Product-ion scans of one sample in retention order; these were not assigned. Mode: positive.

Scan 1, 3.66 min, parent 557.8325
- 89.0593|87
- 133.0843|63
- 144.0784|41
- 166.0897|35
- 177.1115|58
- 178.1151|18
- 188.1022|31
- 254.1515|16
- 538.3276|17
- 546.8506|24
- 547.3442|33
- 549.3191|84
- 549.8228|32
- 557.8312|100

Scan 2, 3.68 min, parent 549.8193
- 89.0593|100
- 131.0673|18
- 133.0848|59
- 155.1022|17
- 166.0899|46
- 177.1106|17
- 188.1062|29
- 199.1276|12
- 221.1402|24
- 232.1287|21
- 254.1452|15
- 403.0712|9
- 546.8436|9
- 547.3438|9

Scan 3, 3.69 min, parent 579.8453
- 89.0593|46
- 133.0873|35
- 144.0729|23
- 177.1145|18
- 188.1044|12
- 221.1378|26
- 232.1318|16
- 276.1559|15
- 298.1683|14
- 569.3565|13
- 571.3317|57
- 571.8273|25
- 577.3718|12
- 579.8469|100

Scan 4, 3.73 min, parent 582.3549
- 89.0586|75
- 133.0850|100
- 146.0941|18
- 155.1000|15
- 164.1040|12
- 177.1124|66
- 199.1260|27
- 221.1387|38
- 243.1514|19
- 265.1641|19
- 571.3365|14
- 579.3184|9
- 579.8503|16
- 580.3133|10

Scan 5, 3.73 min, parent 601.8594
- 89.0575|22
- 133.0845|31
- 166.0921|12
- 177.1127|25
- 188.1044|17
- 221.1378|12
- 232.1275|26
- 590.8659|20
- 591.3690|13
- 593.3461|39
- 593.8394|23
- 594.3459|10
- 599.8849|10
- 601.8585|100

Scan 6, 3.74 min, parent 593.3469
- 89.0589|100
- 124.0820|20
- 133.0856|100
- 155.0966|31
- 177.1121|78
- 178.1144|29
- 199.1278|13
- 221.1418|45
- 232.1313|33
- 265.1641|14
- 283.1744|16
- 298.1692|19
- 591.3719|29
- 593.3465|45

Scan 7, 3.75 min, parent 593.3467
- 89.0587|63
- 124.0835|20
- 133.0868|100
- 166.0917|19
- 177.1128|55
- 188.1119|15
- 199.0910|15
- 221.1364|29
- 243.1549|16
- 254.1357|15
- 260.1492|15
- 287.1851|21
- 590.8734|16
- 593.3409|13

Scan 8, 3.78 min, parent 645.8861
- 89.0580|20
- 102.0665|14
- 133.0860|42
- 177.1033|18
- 265.1621|15
- 548.7693|12
- 634.8989|38
- 635.3759|12
- 637.3655|21
- 637.8600|20
- 643.4097|25
- 643.9208|15
- 644.0146|29
- 645.8861|100

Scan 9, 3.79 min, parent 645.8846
- 89.0579|51
- 133.0853|71
- 144.0739|18
- 177.1139|19
- 221.1349|27
- 276.1549|19
- 298.1779|21
- 635.3965|21
- 637.3784|20
- 637.8810|31
- 638.3661|18
- 643.4049|32
- 644.0088|59
- 645.8854|100

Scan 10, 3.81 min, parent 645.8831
- 102.0687|24
- 131.0714|24
- 133.0837|100
- 166.0876|38
- 177.1118|73
- 221.1369|39
- 244.1572|19
- 254.1391|35
- 273.1672|38
- 637.3686|35
- 643.4172|54
- 643.9190|36
- 644.0102|38
- 645.8892|73

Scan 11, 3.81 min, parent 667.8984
- 89.0577|18
- 120.9397|12
- 133.0851|50
- 193.0508|14
- 232.1327|19
- 326.7027|12
- 343.2116|14
- 622.0229|14
- 648.3250|12
- 656.9100|30
- 659.9055|15
- 665.4249|20
- 665.9189|21
- 667.8983|100

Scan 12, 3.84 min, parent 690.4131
- 89.0584|62
- 133.0784|32
- 177.1143|72
- 180.1049|30
- 484.0711|31
- 622.0330|32
- 623.0464|30
- 678.9340|34
- 681.3932|28
- 681.9053|33
- 687.4445|49
- 687.9367|100
- 688.4268|31
- 690.4133|93

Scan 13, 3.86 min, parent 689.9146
- 133.0881|35
- 144.0812|40
- 198.1281|32
- 210.0864|32
- 363.0688|35
- 418.0446|35
- 445.7746|31
- 483.9653|33
- 507.5629|31
- 521.1498|44
- 602.0282|35
- 681.3961|55
- 687.9349|52
- 689.9109|100

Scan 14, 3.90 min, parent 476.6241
- 80.0566|26
- 89.0593|37
- 102.0664|16
- 124.0790|55
- 125.0657|13
- 133.0846|100
- 155.1004|41
- 177.1145|32
- 221.1351|21
- 243.1596|14
- 283.1743|13
- 425.2302|31
- 443.2451|13
- 461.2489|73

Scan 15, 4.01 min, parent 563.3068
- 80.0565|11
- 89.0629|13
- 124.0792|8
- 133.0842|12
- 155.1039|8
- 180.1000|7
- 188.1027|27
- 221.7862|7
- 438.7025|6
- 525.2408|19
- 545.7004|9
- 555.2547|10
- 561.2000|9
- 563.2998|100

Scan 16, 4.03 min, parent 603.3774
- 89.0601|28
- 133.0872|11
- 182.0298|12
- 215.1276|100
- 241.1479|15
- 245.1255|20
- 254.1395|14
- 259.1596|20
- 301.2246|12
- 303.1844|45
- 304.1916|16
- 479.2472|11
- 567.3395|26
- 586.3574|38

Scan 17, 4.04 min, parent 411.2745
- 87.0992|9
- 123.1162|9
- 133.0727|11
- 149.0671|9
- 164.9310|11
- 166.0564|11
- 169.0515|9
- 284.1035|9
- 291.0934|10
- 293.2331|10
- 370.7048|12
- 399.0052|10
- 408.6792|9
- 411.2695|100

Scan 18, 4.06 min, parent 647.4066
- 215.1279|100
- 216.1283|17
- 259.1488|10
- 303.1804|16
- 347.2023|6
- 391.2362|8
- 567.3405|6
- 611.3730|13
- 629.3771|28
- 631.3695|11
- 644.0192|17
- 645.0241|6
- 645.3416|8
- 647.4012|23

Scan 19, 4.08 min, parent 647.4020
- 89.0602|26
- 125.0973|12
- 131.0719|18
- 133.0846|20
- 197.1143|19
- 215.1282|100
- 216.1318|29
- 259.1560|24
- 303.1836|23
- 463.2567|17
- 612.3749|19
- 629.3802|18
- 644.0135|21
- 647.4027|35

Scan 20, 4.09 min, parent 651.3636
- 132.1021|7
- 133.0884|7
- 262.1507|7
- 293.1810|7
- 304.0387|7
- 367.6908|7
- 422.1711|7
- 453.9051|7
- 521.0297|7
- 588.3054|7
- 595.2809|7
- 649.2430|7
- 649.3257|11
- 651.3592|100

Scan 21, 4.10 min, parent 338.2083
- 151.0464|9
- 151.1251|14
- 179.0749|8
- 179.1190|30
- 207.1150|54
- 208.1176|28
- 210.1169|10
- 235.0899|8
- 277.0172|10
- 292.1833|10
- 324.0670|8
- 336.1282|10
- 336.2530|10
- 338.2073|100

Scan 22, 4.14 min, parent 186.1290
- 77.0406|6
- 79.0198|9
- 80.0622|9
- 83.0844|7
- 93.0376|6
- 117.0731|13
- 119.9478|6
- 127.0905|19
- 145.1019|10
- 146.1133|12
- 162.9891|7
- 163.1139|100
- 178.9977|10
- 181.1237|31

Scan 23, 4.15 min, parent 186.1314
- 77.0306|8
- 85.0432|7
- 91.0515|9
- 116.9708|8
- 117.9815|8
- 127.0935|20
- 143.9961|7
- 145.1013|21
- 163.1143|100
- 163.9374|6
- 164.1172|16
- 178.9894|7
- 181.1282|53
- 186.1293|38

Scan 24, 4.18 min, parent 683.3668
- 178.0865|16
- 194.1152|16
- 204.1023|19
- 220.1012|19
- 221.1409|31
- 266.1010|100
- 267.1082|29
- 293.1883|24
- 303.1714|42
- 304.1772|16
- 319.2007|31
- 329.1847|25
- 391.1833|74
- 683.3748|17

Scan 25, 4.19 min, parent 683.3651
- 194.1183|9
- 204.1027|24
- 220.0965|17
- 266.1006|83
- 267.1065|19
- 293.1863|40
- 303.1734|29
- 319.2000|12
- 329.1851|26
- 391.1870|100
- 392.1920|16
- 393.1942|8
- 470.2656|13
- 683.3643|24

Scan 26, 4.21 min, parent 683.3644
- 194.1175|32
- 204.1017|26
- 222.1130|13
- 266.1025|86
- 267.1020|15
- 293.1863|41
- 303.1701|48
- 304.1693|16
- 319.2021|38
- 329.1955|23
- 391.1867|100
- 392.1900|32
- 595.3451|14
- 683.3614|41

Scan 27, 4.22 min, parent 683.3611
- 178.0878|20
- 194.1188|42
- 204.1009|22
- 205.1012|26
- 220.0941|30
- 222.1178|22
- 266.1034|100
- 293.1861|26
- 303.1736|21
- 304.1768|18
- 345.1798|23
- 391.1846|49
- 392.2026|27
- 683.3594|25

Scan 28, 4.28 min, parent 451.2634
- 85.0320|14
- 126.0797|10
- 159.1189|11
- 219.0695|11
- 224.1085|10
- 269.1440|13
- 273.1616|16
- 325.1673|18
- 332.2993|10
- 349.2284|13
- 385.1426|11
- 405.0067|10
- 422.9832|11
- 451.2689|100

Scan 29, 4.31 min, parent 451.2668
- 93.0720|7
- 175.0899|8
- 181.8984|6
- 226.8931|7
- 230.1235|7
- 262.0458|7
- 271.1150|7
- 297.1707|8
- 301.1069|7
- 309.1147|7
- 340.2039|9
- 349.2347|7
- 432.1383|7
- 451.2653|100

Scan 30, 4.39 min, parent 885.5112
- 270.1162|13
- 343.1628|17
- 471.2572|10
- 498.1504|12
- 510.2673|11
- 615.1685|9
- 625.3780|10
- 635.3452|31
- 673.1678|9
- 760.4275|11
- 793.6772|15
- 802.5050|10
- 880.7633|11
- 885.5089|100

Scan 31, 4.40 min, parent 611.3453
- 89.0623|11
- 150.0927|47
- 168.0988|56
- 177.1172|7
- 233.1671|7
- 275.1786|16
- 293.1847|100
- 295.1879|6
- 301.1510|7
- 428.1850|8
- 485.1173|10
- 591.2993|7
- 596.2382|8
- 611.3500|75

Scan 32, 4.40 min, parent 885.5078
- 235.1337|8
- 343.1629|44
- 345.0623|9
- 510.2679|13
- 517.3122|10
- 613.3056|9
- 635.3373|40
- 636.3375|10
- 760.4227|20
- 760.4714|8
- 802.8759|13
- 807.3835|9
- 883.4528|12
- 885.5169|100

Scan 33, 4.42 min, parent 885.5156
- 188.1253|11
- 193.1181|12
- 343.1644|25
- 374.7019|11
- 453.2813|10
- 454.0587|11
- 477.0493|11
- 537.9020|11
- 635.3258|14
- 636.3495|17
- 760.4356|40
- 867.1602|12
- 883.4966|18
- 885.5190|100

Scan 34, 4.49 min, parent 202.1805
- 128.1064|6
- 139.9696|5
- 173.0186|4
- 174.1836|25
- 183.0135|5
- 185.1167|3
- 202.1821|100

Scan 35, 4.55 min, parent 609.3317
- 89.0581|27
- 146.0940|13
- 177.1126|16
- 317.1511|18
- 318.1550|22
- 324.1492|19
- 331.1661|24
- 338.1605|15
- 441.1356|14
- 484.2522|66
- 485.2519|33
- 598.2770|14
- 607.3943|13
- 609.3367|100

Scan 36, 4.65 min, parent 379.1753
- 109.0991|9
- 143.0928|9
- 158.0615|9
- 161.0592|9
- 167.1021|8
- 249.0442|10
- 269.1169|11
- 283.2073|9
- 307.0733|11
- 319.1563|21
- 355.1563|10
- 361.2789|22
- 363.0858|9
- 379.1708|100

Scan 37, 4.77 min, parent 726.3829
- 81.0312|11
- 89.0561|11
- 133.0878|20
- 150.0916|17
- 217.9178|14
- 309.1278|16
- 344.1803|21
- 416.1919|34
- 426.2356|11
- 535.0555|12
- 584.2797|15
- 601.3052|13
- 616.3051|13
- 726.3777|100

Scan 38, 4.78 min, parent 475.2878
- 145.1067|14
- 146.0599|10
- 148.8785|12
- 245.1109|13
- 248.1723|15
- 408.1542|13
- 413.1586|11
- 452.0470|11
- 472.3391|20
- 473.2697|27
- 473.3040|13
- 473.3424|11
- 473.6626|12
- 475.2885|100

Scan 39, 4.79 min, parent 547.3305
- 145.0974|10
- 185.0723|9
- 240.1289|9
- 250.0045|9
- 254.1435|15
- 255.1501|34
- 257.1615|12
- 362.2219|11
- 422.2468|62
- 423.2450|16
- 494.7510|9
- 540.7505|12
- 545.2900|11
- 547.3323|100

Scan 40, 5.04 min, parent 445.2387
- 120.0423|11
- 204.1858|9
- 208.0438|11
- 255.0884|9
- 271.2126|10
- 275.1114|11
- 277.1564|10
- 318.9507|10
- 334.2805|10
- 341.0471|10
- 375.1715|9
- 386.3644|10
- 425.3016|9
- 445.2425|100

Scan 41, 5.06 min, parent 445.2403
- 113.0497|9
- 155.0717|6
- 166.0863|9
- 187.1434|9
- 283.7062|7
- 319.1307|9
- 327.1850|6
- 343.1700|6
- 376.6751|6
- 398.1872|9
- 408.2880|6
- 418.1604|6
- 443.2569|6
- 445.2448|100

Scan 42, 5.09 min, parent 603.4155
- 89.0594|5
- 133.0847|7
- 171.1375|100
- 172.1410|16
- 175.1367|3
- 177.1117|5
- 585.3847|16
- 586.3976|4
- 587.3981|3
- 603.4113|23

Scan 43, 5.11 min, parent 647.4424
- 89.0593|9
- 133.0853|5
- 171.1388|100
- 172.1416|7
- 629.4138|11
- 647.4377|26

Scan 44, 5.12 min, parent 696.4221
- 85.1019|1
- 328.2955|2
- 391.1491|2
- 551.3019|8
- 552.3101|2
- 552.5349|5
- 553.5441|3
- 554.3085|2
- 667.9014|2
- 677.1254|2
- 693.3144|2
- 694.4430|2
- 694.8145|2
- 696.4225|100

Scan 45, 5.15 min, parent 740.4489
- 87.0403|3
- 89.0595|3
- 156.0655|3
- 173.1397|3
- 259.9947|5
- 409.1073|3
- 427.2474|4
- 526.2069|5
- 595.3134|3
- 691.3453|3
- 736.3301|3
- 736.4888|3
- 737.5023|4
- 740.4483|100

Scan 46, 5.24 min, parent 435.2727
- 160.0863|7
- 174.0544|6
- 267.1759|7
- 277.0147|7
- 334.2408|7
- 357.2364|7
- 391.1429|12
- 409.1522|11
- 412.1340|7
- 415.3416|8
- 423.1627|6
- 428.1965|6
- 433.2634|13
- 435.2708|100

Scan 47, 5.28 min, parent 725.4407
- 101.0684|4
- 133.0889|5
- 337.2352|3
- 343.1451|4
- 356.2754|3
- 409.3096|6
- 411.2487|19
- 412.2699|6
- 413.2673|100
- 414.2696|28
- 415.2722|6
- 429.2340|4
- 723.2866|3
- 723.6631|4

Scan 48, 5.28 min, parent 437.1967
- 98.9844|3
- 136.0852|4
- 155.0113|4
- 164.0689|3
- 273.9824|4
- 326.0672|4
- 337.0254|3
- 391.1464|3
- 392.1519|7
- 407.1709|4
- 412.1203|3
- 428.7163|3
- 435.2763|11
- 437.1960|100

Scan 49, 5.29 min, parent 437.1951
- 98.9818|5
- 253.2171|3
- 288.9859|3
- 357.1472|3
- 369.0929|2
- 405.1556|6
- 406.1615|7
- 406.6577|3
- 412.1296|3
- 412.2068|4
- 423.1699|3
- 424.1807|3
- 435.2707|12
- 437.1932|100

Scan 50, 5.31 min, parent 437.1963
- 240.0652|5
- 254.1551|6
- 291.0186|5
- 317.1992|6
- 323.1764|6
- 355.1292|7
- 387.2942|6
- 389.1711|6
- 406.1662|6
- 409.1577|11
- 409.6523|6
- 418.2661|8
- 435.2761|12
- 437.1947|100

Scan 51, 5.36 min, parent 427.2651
- 155.0055|4
- 198.0514|4
- 216.0637|10
- 254.2466|16
- 255.2587|4
- 285.2423|100
- 286.2468|28
- 287.2535|5
- 365.2062|8
- 408.2441|16
- 409.2552|4
- 427.2641|10

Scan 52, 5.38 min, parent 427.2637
- 127.1455|5
- 188.2121|5
- 198.0563|5
- 254.2551|10
- 284.1866|6
- 285.2439|100
- 286.2519|12
- 287.2544|5
- 365.2147|8
- 404.1458|5
- 408.2528|16
- 425.2199|4
- 425.2587|7
- 427.2635|10

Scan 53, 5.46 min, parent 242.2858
- 81.0726|69
- 85.1058|100
- 121.1018|71
- 141.0198|69
- 181.1638|48
- 205.9533|88
- 207.1728|57
- 219.9826|74

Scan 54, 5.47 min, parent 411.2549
- 119.0759|16
- 149.1321|38
- 151.1310|16
- 238.2509|32
- 239.1426|19
- 239.2550|19
- 256.2646|15
- 269.1693|16
- 350.4330|19
- 351.1313|34
- 358.3762|17
- 362.7419|15
- 390.1911|17
- 409.2211|100

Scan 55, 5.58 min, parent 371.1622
- 97.0236|7
- 105.9018|9
- 141.0882|7
- 155.1093|10
- 187.0209|7
- 213.1604|7
- 250.9284|8
- 271.2136|9
- 302.2759|9
- 329.1949|7
- 346.2063|12
- 367.0078|9
- 369.3179|8
- 371.1628|100

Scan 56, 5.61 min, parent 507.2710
- 176.9910|22
- 195.0005|14
- 239.1814|11
- 337.2730|14
- 418.1378|11
- 427.2319|13
- 429.3213|63
- 430.3245|16
- 432.4603|10
- 435.1408|15
- 437.1547|13
- 459.1209|17
- 505.3646|14
- 507.2686|100

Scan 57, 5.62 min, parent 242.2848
- 85.1030|15
- 109.1042|7
- 138.9813|8
- 186.0767|5
- 215.1367|5
- 242.2857|100

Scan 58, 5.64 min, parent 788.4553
- 164.0100|9
- 299.2568|33
- 340.2610|9
- 401.2029|15
- 419.1441|9
- 419.2186|63
- 420.2213|14
- 431.2371|16
- 459.2536|8
- 460.9679|10
- 462.2558|100
- 463.2610|29
- 467.3621|11
- 550.2954|8

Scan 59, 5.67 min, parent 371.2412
- 83.0484|1
- 159.0433|1
- 205.0016|1
- 221.1404|2
- 225.0983|1
- 227.1712|1
- 259.1674|1
- 311.2275|1
- 327.1835|1
- 337.9992|1
- 346.2009|1
- 347.2120|1
- 348.9783|1
- 371.2408|100

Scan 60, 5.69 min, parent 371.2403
- 117.0867|1
- 125.1014|1
- 133.1039|1
- 146.0445|1
- 149.0266|1
- 245.2337|1
- 300.9502|1
- 317.2492|1
- 351.3210|1
- 355.2388|1
- 369.2291|1
- 369.2551|1
- 369.2852|2
- 371.2406|100

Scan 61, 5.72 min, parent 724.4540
- 189.0692|2
- 199.1724|4
- 233.0760|3
- 310.0876|3
- 364.8747|3
- 373.1613|3
- 515.1662|3
- 551.3011|6
- 644.4866|10
- 645.4996|3
- 649.4518|6
- 720.4978|3
- 722.4720|4
- 724.4548|100

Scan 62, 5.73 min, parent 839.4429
- 133.0871|3
- 177.1143|4
- 265.1602|3
- 591.3558|4
- 719.4865|7
- 720.4969|4
- 737.4938|5
- 738.5040|37
- 739.5079|13
- 740.5197|7
- 759.5472|10
- 760.5729|3
- 837.3747|3
- 839.4427|100

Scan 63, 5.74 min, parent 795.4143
- 146.0743|3
- 371.1670|3
- 419.2842|3
- 486.3113|4
- 675.4645|16
- 693.4811|11
- 694.4786|19
- 695.4823|15
- 715.5203|11
- 716.5240|7
- 775.2764|3
- 793.3323|4
- 793.4807|3
- 795.4131|100

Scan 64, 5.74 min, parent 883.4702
- 89.0588|4
- 133.0883|4
- 221.1380|4
- 301.0891|3
- 603.3688|3
- 763.5219|6
- 764.5256|3
- 781.5316|10
- 782.5292|30
- 783.5337|18
- 784.5059|3
- 803.5653|8
- 804.5918|6
- 883.4680|100

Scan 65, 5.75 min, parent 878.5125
- 89.0581|4
- 133.0872|3
- 277.0883|4
- 763.5055|8
- 781.5284|100
- 782.5300|40
- 783.5460|12
- 803.5795|6
- 861.4893|4

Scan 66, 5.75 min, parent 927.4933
- 89.0580|3
- 133.0865|6
- 511.3058|3
- 700.1292|3
- 825.5598|10
- 826.4556|4
- 826.5573|66
- 827.5536|13
- 828.5613|6
- 847.6147|5
- 848.6078|9
- 923.0197|3
- 924.3412|3
- 927.4907|100

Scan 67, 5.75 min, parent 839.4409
- 89.0600|5
- 177.1150|4
- 226.0211|4
- 371.1467|4
- 540.0222|4
- 701.4351|4
- 719.4962|9
- 737.5065|7
- 738.5121|33
- 739.5142|29
- 759.5435|16
- 760.5386|11
- 836.5574|4
- 839.4411|100

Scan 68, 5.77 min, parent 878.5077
- 781.5281|100
- 782.5323|40
- 783.5304|8

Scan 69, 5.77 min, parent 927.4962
- 133.0854|16
- 177.1167|11
- 481.2546|7
- 483.2762|7
- 807.5386|12
- 807.5809|8
- 808.5565|14
- 825.5455|26
- 825.6078|8
- 826.5546|71
- 827.5596|16
- 828.5679|9
- 847.5886|23
- 927.4960|100

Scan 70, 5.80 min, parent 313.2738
- 85.1004|9
- 114.1322|7
- 135.0842|11
- 139.1053|8
- 139.1497|6
- 146.0737|7
- 149.0793|8
- 156.9406|8
- 215.1664|6
- 240.1730|6
- 255.0972|8
- 296.2577|6
- 309.9009|6
- 313.2772|100

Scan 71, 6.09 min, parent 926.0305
- 214.1080|14
- 260.1579|17
- 274.0854|15
- 341.2169|14
- 371.1439|31
- 456.2279|28
- 484.2249|36
- 597.3010|28
- 825.5545|100
- 826.5695|86
- 827.5487|30
- 847.6003|17
- 881.5051|18
- 923.4265|15

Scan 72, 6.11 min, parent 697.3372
- 124.0826|15
- 199.1503|17
- 397.2372|25
- 517.2800|23
- 552.5344|48
- 553.5386|30
- 575.3198|10
- 577.3013|11
- 578.3019|18
- 637.3231|39
- 694.5497|12
- 695.2938|9
- 695.3555|49
- 697.3444|100

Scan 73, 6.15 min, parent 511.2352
- 89.0609|13
- 133.0879|7
- 142.0254|11
- 155.0098|9
- 329.2089|7
- 341.2984|18
- 377.1761|16
- 378.1860|9
- 379.1998|6
- 393.2019|12
- 437.1925|7
- 452.2230|13
- 509.3181|7
- 511.2351|100

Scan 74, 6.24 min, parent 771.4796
- 87.0429|13
- 89.0593|16
- 133.0857|30
- 177.1136|20
- 221.1365|19
- 243.1519|7
- 247.2040|13
- 265.1638|8
- 291.2324|17
- 760.4611|7
- 760.9751|6
- 767.5080|6
- 768.9835|100
- 769.4897|84

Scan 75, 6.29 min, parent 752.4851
- 89.0588|2
- 133.0881|2
- 177.1132|1
- 221.1375|1
- 228.2039|2
- 551.3046|2
- 552.3040|1
- 749.4517|20
- 749.9511|18
- 750.4514|9
- 750.9550|2
- 752.4861|100

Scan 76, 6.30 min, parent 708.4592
- 89.0592|1
- 133.0840|3
- 177.1127|2
- 243.1530|2
- 507.2758|3
- 705.4229|21
- 705.9264|16
- 706.4270|7
- 706.9260|2
- 708.4590|100

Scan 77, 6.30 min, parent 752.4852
- 89.0609|2
- 133.0862|2
- 227.2003|2
- 551.3052|3
- 749.4503|13
- 749.9515|12
- 750.4549|6
- 750.9557|2
- 752.4858|100

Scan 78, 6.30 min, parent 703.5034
- 89.0592|8
- 133.0853|10
- 177.1117|5
- 227.2009|100
- 228.2040|15
- 507.2763|4
- 685.4731|10
- 703.5022|21

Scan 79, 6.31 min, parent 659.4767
- 89.0588|6
- 133.0851|7
- 177.1125|4
- 227.2009|100
- 228.2045|14
- 641.4488|11
- 642.4498|4
- 659.4788|18

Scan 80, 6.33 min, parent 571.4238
- 89.0593|5
- 133.0859|5
- 227.2008|100
- 228.2037|16
- 553.3956|15
- 554.3959|4
- 571.4242|10

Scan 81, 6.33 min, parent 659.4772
- 89.0592|6
- 133.0853|7
- 177.1123|5
- 227.2007|100
- 228.2045|16
- 641.4478|11
- 642.4488|3
- 659.4788|22

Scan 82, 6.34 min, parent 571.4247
- 89.0590|7
- 133.0847|5
- 177.1125|4
- 227.2007|100
- 228.2045|16
- 553.3942|17
- 554.3978|6
- 571.4247|11

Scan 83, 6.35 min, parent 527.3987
- 89.0589|3
- 133.0860|4
- 227.2009|100
- 228.2046|18
- 509.3675|16
- 510.3760|5
- 527.3961|4

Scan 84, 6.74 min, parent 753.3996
- 377.1376|10
- 453.2965|10
- 513.3242|9
- 573.3438|9
- 578.1540|7
- 633.3529|10
- 693.3813|13
- 694.3882|9
- 749.4554|11
- 750.2943|20
- 750.4550|8
- 751.4276|20
- 751.5334|11
- 753.4042|100

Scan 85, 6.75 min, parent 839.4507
- 87.0481|9
- 133.0970|10
- 187.1489|16
- 294.9291|9
- 599.3671|9
- 659.4317|9
- 719.3923|19
- 777.4313|11
- 779.4111|10
- 780.4232|24
- 828.1437|9
- 835.4803|11
- 837.4430|52
- 839.4472|100

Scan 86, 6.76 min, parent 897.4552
- 159.1212|12
- 183.1120|7
- 410.7765|6
- 488.3499|7
- 537.3179|10
- 717.3785|11
- 833.4766|7
- 837.4266|14
- 838.4253|9
- 894.4406|11
- 894.5627|12
- 895.4500|16
- 895.5851|7
- 897.4431|100

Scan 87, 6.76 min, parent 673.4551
- 89.0574|16
- 184.0746|18
- 351.7122|12
- 387.2032|12
- 441.2423|13
- 449.2786|12
- 499.2867|14
- 535.5360|12
- 583.6730|13
- 604.3542|15
- 626.8918|13
- 627.7487|12
- 658.3503|14
- 673.4513|100

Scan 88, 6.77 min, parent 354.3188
- 90.0537|28
- 97.0899|32
- 141.1067|27
- 149.0690|29
- 173.1334|32
- 176.0720|24
- 181.1215|30
- 233.2263|32
- 239.2205|28
- 286.8438|33
- 314.2982|26
- 331.3064|100
- 333.3180|32
- 334.7363|34

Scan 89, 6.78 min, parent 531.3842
- 87.0459|9
- 133.0888|10
- 177.1086|6
- 188.0980|6
- 243.1534|7
- 248.1514|7
- 255.2334|71
- 320.7821|6
- 321.1910|6
- 458.7915|7
- 471.3014|8
- 496.8387|6
- 529.3294|21
- 531.3894|100

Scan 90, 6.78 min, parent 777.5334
- 87.0412|8
- 133.0861|8
- 197.0455|6
- 247.2129|6
- 291.2303|7
- 466.3040|7
- 766.4851|8
- 771.1135|6
- 774.4293|6
- 774.5770|10
- 774.9640|6
- 775.4470|7
- 775.4882|8
- 777.5356|100

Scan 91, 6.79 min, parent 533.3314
- 89.0616|6
- 102.0641|5
- 107.0515|5
- 133.0832|5
- 177.1092|5
- 211.1212|5
- 213.1912|5
- 255.2307|31
- 256.2329|7
- 283.2073|6
- 526.2996|5
- 531.2705|7
- 531.3850|100
- 533.3318|56

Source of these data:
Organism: Homo sapiens
Instrument: maXis impact HD
Material: stool (fecal swab)
Extract: 90% ethanol-water
Method: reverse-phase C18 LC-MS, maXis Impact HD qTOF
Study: American Gut Phase 1 - Metabolomics
